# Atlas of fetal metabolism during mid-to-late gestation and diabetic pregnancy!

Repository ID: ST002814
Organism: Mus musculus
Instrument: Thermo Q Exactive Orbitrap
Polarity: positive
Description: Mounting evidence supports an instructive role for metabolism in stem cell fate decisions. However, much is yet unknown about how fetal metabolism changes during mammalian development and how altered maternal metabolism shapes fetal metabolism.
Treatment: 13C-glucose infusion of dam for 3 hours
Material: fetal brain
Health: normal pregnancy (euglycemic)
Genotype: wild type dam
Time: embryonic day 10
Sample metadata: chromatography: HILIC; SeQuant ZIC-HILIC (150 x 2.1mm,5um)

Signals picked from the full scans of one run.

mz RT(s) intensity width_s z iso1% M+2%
373.1631 496 1.6e5 22 - - -
428.1782 496 1.3e5 16 - - -
116.0344 496 5.3e4 19 - - -
302.0630 496 4.4e4 16 - - -
271.1033 496 4.1e4 13 - - -
283.2818 496 3.2e4 129 - - -
106.0865 496 3.1e4 191 - - -
489.1135 499 2.0e5 19 - - -
263.0492 499 9.4e4 56 - - -
378.0683 499 7.8e4 13 - - -
88.1125 499 7.7e4 19 - - -
195.0029 499 7.4e4 12 - - -
157.0738 499 4.9e4 19 - - -
161.1281 499 2.9e4 13 - - -
456.1998 499 2.8e4 13 - - -
249.1078 499 1.6e4 12 - - -
176.0308 502 1.1e5 16 - - -
356.0863 502 6.7e4 16 - - -
306.0748 502 6.3e4 22 - - -
417.0901 502 6.3e4 9 - - -
365.1048 502 5.8e4 12 - - -
282.1178 502 5.6e4 19 - - -
190.0470 502 4.7e4 13 - - -
164.0553 502 4.5e4 22 - - -
156.0980 502 3.2e4 42 - - -
186.1599 506 1.2e5 22 - - -
340.0270 506 9.8e4 32 1 11 -
431.0718 506 7.5e4 19 - - -
373.1107 506 6.7e4 16 - - -
616.1760 506 3.4e4 45 - - -
359.0954 506 2.9e4 22 - - -
132.0655 506 2.2e4 149 - - -
157.0970 506 1.8e4 199 - - -
228.2319 506 1.4e4 493 - - -
104.0724 506 1.2e4 19 - - -
161.0916 506 1.1e4 16 - - -
262.1430 506 1.0e4 19 - - -
212.1283 509 1.6e5 48 1 7 -
172.0716 509 1.0e5 22 - - -
606.1437 509 6.7e4 16 - - -
215.0939 509 6.4e4 156 - - -
455.0747 509 5.5e4 19 - - -
384.0557 509 5.4e4 19 - - -
634.1653 509 2.8e4 16 - - -
132.1019 509 2.4e4 163 - - -
246.1332 509 1.9e4 160 - - -
343.1229 509 1.7e4 19 - - -
365.2061 509 1.7e4 143 - - -
445.1120 509 1.6e4 26 - - -
316.0646 509 1.4e4 19 - - -
218.1383 509 9.3e3 294 - - -
445.0599 512 2.1e5 22 1 8 -
213.0399 512 2.0e5 19 - - -
656.0962 512 1.0e5 16 - - -
845.1498 512 9.1e4 13 - - -
613.1043 512 7.9e4 19 - - -
325.0424 512 5.2e4 26 1 27 -
195.0162 512 4.9e4 19 - - -
676.0687 512 3.7e4 13 - - -
313.1749 512 3.5e4 202 - - -
631.1336 512 3.4e4 19 1 39 -
867.1292 512 3.3e4 13 - - -
850.1061 512 2.8e4 13 - - -
630.1311 512 2.8e4 19 - - -
210.0606 512 2.5e4 26 - - -
824.1391 512 2.0e4 13 - - -
244.1902 512 1.8e4 147 - - -
257.1684 512 1.7e4 185 - - -
290.2683 512 1.6e4 301 - - -
317.0645 512 1.5e4 13 - - -
279.1008 512 1.5e4 48 - - -
207.1239 512 1.4e4 85 - - -
168.0653 512 1.3e4 13 - - -
461.0349 512 1.1e4 13 - - -
204.0864 515 2.0e5 19 - - -
819.1232 515 1.9e5 16 1 32 23
195.0423 515 1.7e5 19 - - -
212.1242 515 1.7e5 13 - - -
212.0841 515 1.7e5 92 - - -
212.0098 515 1.6e5 32 - - -
212.1753 515 1.5e5 16 - - -
191.0660 515 1.4e5 19 - - -
483.0447 515 1.4e5 16 - - -
214.0985 515 1.3e5 163 - - -
216.0140 515 1.3e5 26 - - -
168.0289 515 1.2e5 22 - - -
211.9619 515 1.2e5 16 - - -
611.0977 515 1.0e5 19 1 59 -
315.1056 515 9.7e4 19 - - -
212.1044 515 9.1e4 48 - - -
614.1077 515 9.1e4 19 1 36 28
639.0712 515 8.3e4 19 - - -
213.0939 515 7.8e4 42 - - -
519.1259 515 6.9e4 22 - - -
227.2226 515 6.1e4 32 - - -
212.0725 515 5.8e4 19 - - -
615.1528 515 4.6e4 22 - - -
431.0460 515 4.5e4 22 1 43 -
628.1245 515 4.4e4 22 - - -
249.9983 515 3.9e4 26 - - -
